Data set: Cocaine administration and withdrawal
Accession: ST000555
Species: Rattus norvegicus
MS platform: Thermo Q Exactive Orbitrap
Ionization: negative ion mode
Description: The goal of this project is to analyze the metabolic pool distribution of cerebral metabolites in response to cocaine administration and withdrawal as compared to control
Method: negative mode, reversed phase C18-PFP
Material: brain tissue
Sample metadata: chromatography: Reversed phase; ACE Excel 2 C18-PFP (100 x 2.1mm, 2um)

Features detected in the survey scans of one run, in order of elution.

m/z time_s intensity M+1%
380.1 32 7.2e3 -
422.2 33 7.6e3 -
404.1 33 6.2e3 30
205.0 33 3.3e4 10
191.0 33 1.2e4 18
237.0 33 8.8e3 -
276.1 33 6.2e3 -
579.0 34 8.1e3 23
169.1 34 7.8e3 -
303.1 34 1.3e4 29
519.0 36 3.0e4 -
560.0 36 2.1e4 -
236.1 36 1.2e4 -
602.7 36 6.6e3 -
85.0 36 3.6e4 -
586.7 36 3.2e4 -
319.1 36 3.1e4 -
562.1 36 2.7e4 -
552.7 36 2.2e4 -
294.9 36 2.2e4 -
660.5 36 1.6e4 -
392.7 36 1.3e4 -
231.1 36 1.2e4 -
691.8 36 1.1e4 -
590.0 36 9.4e3 -
155.1 36 6.7e3 -
626.3 36 6.5e3 -
558.3 36 6.5e3 -
629.6 36 3.4e4 -
484.8 36 2.9e4 -
593.7 36 2.8e4 -
569.7 36 2.2e4 -
229.1 36 2.1e4 -
605.7 36 2.0e4 -
326.9 36 1.7e4 -
552.0 36 1.3e4 -
424.8 36 1.2e4 -
462.0 36 9.8e3 -
507.2 36 9.1e3 -
558.8 36 7.2e3 -
528.7 37 4.2e4 -
672.7 37 2.7e4 -
593.0 37 2.4e4 -
528.0 37 2.4e4 -
582.8 37 2.1e4 -
734.6 37 1.4e4 -
812.8 37 1.4e4 -
312.1 37 1.1e4 -
254.1 37 1.1e4 -
285.9 37 1.1e4 -
436.9 37 1.0e4 -
647.5 37 7.3e3 -
926.0 37 7.3e3 -
828.7 37 6.4e3 52
679.7 37 5.9e3 -
430.2 37 3.7e4 -
241.1 37 3.5e4 -
160.1 37 3.2e4 -
475.9 37 2.8e4 -
246.0 37 2.5e4 -
339.0 37 2.5e4 -
633.8 37 1.8e4 30
592.0 37 1.5e4 -
575.0 37 1.4e4 -
248.1 37 1.3e4 -
797.9 37 7.2e3 -
899.0 37 6.8e3 -
658.8 37 6.4e3 -
856.0 37 6.4e3 -
287.1 37 3.3e4 -
193.1 37 3.2e4 -
190.1 37 2.4e4 -
159.1 37 2.3e4 -
470.0 37 2.1e4 -
711.2 37 8.6e3 -
264.2 37 6.5e3 -
176.1 37 5.6e3 -
392.0 38 2.7e4 -
207.0 38 2.6e4 -
565.0 38 2.1e4 -
315.1 38 1.8e4 -
154.1 38 1.4e4 -
648.9 38 8.6e3 -
192.1 38 7.1e3 -
253.0 38 2.5e4 -
233.1 38 9.7e3 -
271.0 39 3.5e4 -
189.0 39 4.3e4 -
606.0 39 4.1e4 57
489.0 39 4.0e4 -
201.0 39 4.0e4 -
251.0 39 4.0e4 -
413.5 39 3.8e4 -
644.0 39 3.8e4 -
361.0 39 3.7e4 35
608.8 39 3.6e4 -
404.8 39 3.5e4 -
535.0 39 3.4e4 48
319.9 39 3.4e4 -
910.7 39 3.3e4 -
685.9 39 2.9e4 -
448.9 39 2.8e4 -
126.0 39 2.8e4 -
329.9 39 2.8e4 -
500.9 39 2.7e4 -
766.0 39 2.7e4 47
211.1 39 2.7e4 -
454.9 39 2.5e4 -
754.3 39 2.5e4 -
657.9 39 2.4e4 -
557.1 39 2.4e4 57
778.6 39 2.3e4 -
230.0 39 2.3e4 -
839.7 39 2.3e4 84
896.5 39 2.3e4 -
742.0 39 2.1e4 -
712.8 39 2.1e4 -
692.7 39 2.0e4 -
953.9 39 1.9e4 -
546.0 39 1.9e4 -
714.8 39 1.8e4 -
503.8 39 1.8e4 -
628.9 39 1.7e4 -
687.8 39 1.7e4 -
518.0 39 1.7e4 -
776.9 39 1.7e4 -
831.3 39 1.7e4 -
490.9 39 1.6e4 -
599.8 39 1.5e4 -
463.9 39 1.4e4 -
336.0 39 4.2e4 -
382.5 39 4.1e4 -
271.9 39 3.8e4 -
291.9 39 3.7e4 -
172.0 39 3.5e4 -
704.8 39 3.5e4 -
224.0 39 3.3e4 -
504.7 39 3.3e4 -
863.6 39 3.3e4 -
429.1 39 3.1e4 -
474.0 39 3.1e4 -
865.5 39 3.1e4 71
697.7 39 3.0e4 -
591.3 39 3.0e4 -
620.8 39 2.9e4 -
823.6 39 2.9e4 -
302.2 39 2.9e4 -
579.0 39 2.8e4 -
632.9 39 2.8e4 58
445.1 39 2.8e4 -
651.9 39 2.8e4 -
469.8 39 2.8e4 -
388.9 39 2.8e4 -
472.9 39 2.7e4 -
519.9 39 2.7e4 -
619.0 39 2.7e4 -
545.0 39 2.7e4 -
566.8 39 2.7e4 -
362.9 39 2.7e4 -
694.8 39 2.7e4 -
617.0 39 2.7e4 -
900.4 39 2.6e4 -
288.0 39 2.6e4 -
324.0 39 2.6e4 -
418.9 39 2.5e4 -
296.0 39 2.5e4 -
727.9 39 2.5e4 -
541.9 39 2.5e4 -
472.1 39 2.5e4 -
274.0 39 2.5e4 -
589.5 39 2.4e4 -
793.7 39 2.4e4 -
635.2 39 2.4e4 -
476.9 39 2.4e4 -
849.7 39 2.4e4 -
747.6 39 2.4e4 57
266.2 39 2.4e4 -
683.2 39 2.3e4 -
928.7 39 2.3e4 -
540.9 39 2.3e4 -
713.9 39 2.2e4 -
791.8 39 2.2e4 -
944.0 39 2.2e4 -
447.9 39 2.2e4 -
531.1 39 2.1e4 -
759.9 39 2.1e4 -
526.9 39 2.1e4 -
585.4 39 2.1e4 -
434.8 39 2.0e4 -
657.0 39 2.0e4 -
205.0 39 2.0e4 -
499.8 39 2.0e4 -
728.9 39 2.0e4 -
950.9 39 2.0e4 -
699.8 39 1.9e4 -
295.0 39 1.9e4 -
507.9 39 1.9e4 -
576.9 39 1.9e4 -
380.0 39 1.8e4 -
733.6 39 1.8e4 -
563.0 39 1.8e4 -
536.7 39 1.8e4 -
965.7 39 1.8e4 -
516.9 39 1.7e4 -
607.8 39 1.7e4 -
872.4 39 1.7e4 -
683.8 39 1.7e4 -
537.9 39 1.7e4 -
708.9 39 1.6e4 -
548.8 39 1.5e4 -
560.8 39 1.5e4 -
770.9 39 1.5e4 -
803.5 39 1.5e4 -
457.0 39 1.4e4 -
877.0 39 1.3e4 -
212.0 39 1.3e4 -
415.1 39 1.2e4 -
419.9 40 3.5e4 -
482.8 40 3.5e4 -
799.8 40 3.3e4 38
283.2 40 3.3e4 -
383.0 40 3.2e4 -
680.8 40 3.1e4 47
438.0 40 3.0e4 -
313.0 40 2.9e4 -
988.0 40 2.8e4 90
637.9 40 2.8e4 -
969.6 40 2.8e4 79
636.2 40 2.7e4 -
604.7 40 2.6e4 -
881.8 40 2.6e4 -
567.8 40 2.6e4 -
432.9 40 2.6e4 -
710.8 40 2.4e4 -
650.8 40 2.4e4 -
525.9 40 2.4e4 -
144.1 40 2.3e4 -
785.9 40 2.3e4 -
725.8 40 2.3e4 -
806.7 40 2.3e4 82
199.1 40 2.3e4 -
484.9 40 2.3e4 -
457.9 40 2.3e4 -
816.8 40 2.2e4 -
917.5 40 2.2e4 -
720.9 40 2.2e4 -
597.0 40 2.2e4 -
707.1 40 2.2e4 -
450.0 40 2.1e4 -
721.8 40 2.1e4 -
678.7 40 2.0e4 -
511.9 40 2.0e4 -
624.9 40 2.0e4 -
645.8 40 2.0e4 -
480.9 40 2.0e4 -
692.3 40 1.9e4 -
467.9 40 1.9e4 -
547.8 40 1.9e4 -
407.0 40 1.8e4 -
511.0 40 1.8e4 -
491.8 40 1.8e4 -
202.1 40 1.8e4 -
776.1 40 1.7e4 -
906.9 40 1.7e4 -
833.7 40 1.7e4 -
895.4 40 1.7e4 -
529.8 40 1.7e4 -
163.1 40 1.7e4 -
745.8 40 1.6e4 -
818.7 40 1.6e4 -
481.9 40 1.6e4 -
926.8 40 1.5e4 -
580.9 40 1.5e4 -
502.9 40 1.5e4 -
446.9 40 1.5e4 -
235.0 40 1.4e4 -
515.8 40 1.4e4 -
461.9 40 1.3e4 -
660.7 40 1.3e4 -
252.1 40 3.8e4 -
297.2 40 3.8e4 -
443.0 40 3.8e4 -
416.0 40 3.3e4 -
439.9 40 3.3e4 -
739.5 40 3.2e4 -
422.9 40 3.1e4 41
441.0 40 3.0e4 -
961.9 40 2.9e4 55
893.7 40 2.6e4 57
628.0 40 2.5e4 -
569.8 40 2.5e4 -
820.5 40 2.4e4 -
841.8 40 2.4e4 -
740.9 40 2.4e4 -
466.9 40 2.3e4 -
549.9 40 2.3e4 -
625.7 40 2.2e4 -
669.0 40 2.2e4 -
420.9 40 2.2e4 -
321.0 40 2.2e4 -
867.7 40 2.1e4 -
386.0 40 2.0e4 -
460.0 40 2.0e4 -
378.0 40 2.0e4 -
654.1 40 2.0e4 -
719.9 40 1.9e4 -
290.1 40 1.9e4 -
497.3 40 1.9e4 -
453.3 40 1.9e4 -
542.8 40 1.8e4 -
679.7 40 1.8e4 -
701.7 40 1.7e4 -
626.9 40 1.7e4 -
795.7 40 1.7e4 -
533.9 40 1.7e4 -
999.7 40 1.6e4 -
959.8 40 1.6e4 84
490.1 40 1.6e4 -
458.8 40 1.6e4 -
738.6 40 1.4e4 -
758.8 40 1.4e4 -
640.5 40 1.4e4 -
223.1 40 1.4e4 -
860.9 40 1.4e4 -
968.7 40 1.2e4 -
270.0 41 4.0e4 -
381.0 41 3.9e4 -
123.0 41 3.8e4 -
439.0 41 3.5e4 -
396.3 41 3.4e4 -
285.0 41 2.8e4 -
837.6 41 2.6e4 -
978.9 41 2.6e4 86
889.6 41 2.4e4 -
707.9 41 2.4e4 -
581.7 41 2.4e4 -
977.8 41 2.4e4 -
405.9 41 2.3e4 -
213.0 41 2.3e4 -
653.2 41 2.2e4 -
660.0 41 2.2e4 -
408.9 41 2.2e4 -
614.8 41 2.2e4 55
484.3 41 2.2e4 -
637.0 41 2.0e4 -
556.7 41 2.0e4 -
761.0 41 2.0e4 -
880.9 41 2.0e4 -
641.0 41 1.9e4 -
226.0 41 1.8e4 -
742.7 41 1.7e4 -
623.9 41 1.6e4 -
532.8 41 1.6e4 -
805.3 41 1.6e4 -
460.9 41 1.5e4 -
130.1 41 3.3e4 -
442.0 41 3.3e4 -
125.1 41 2.9e4 -
219.0 41 2.8e4 -
310.1 41 2.8e4 -
116.1 41 2.7e4 -
317.1 41 2.6e4 -
364.0 41 2.6e4 -
582.9 41 2.6e4 -
621.8 41 2.6e4 -
875.4 41 2.4e4 -
203.0 41 2.3e4 -
731.9 41 2.1e4 -
755.8 41 2.1e4 -
619.8 41 2.1e4 -
328.1 41 2.0e4 -
825.1 41 1.3e4 -
222.1 41 4.4e4 -
166.2 41 4.2e4 -
131.1 41 4.0e4 -
307.2 41 3.9e4 -
105.1 41 3.8e4 -
437.0 41 3.8e4 -
331.1 41 3.4e4 -
393.1 41 3.3e4 -
411.1 41 3.3e4 -
562.1 41 3.2e4 -
348.0 41 2.9e4 -
228.1 41 2.9e4 -
239.1 41 2.5e4 -
231.1 41 2.3e4 -
410.0 41 2.3e4 -
281.1 41 2.0e4 -
249.4 41 1.8e4 -
162.1 41 1.8e4 -
278.3 41 1.6e4 -
858.7 41 1.6e4 -
106.1 41 1.5e4 -
452.0 41 1.5e4 -
578.0 41 1.3e4 -
159.0 41 1.1e4 -
555.9 41 8.5e3 -
355.0 42 3.1e4 -
382.0 42 3.0e4 -
153.0 42 2.6e4 -
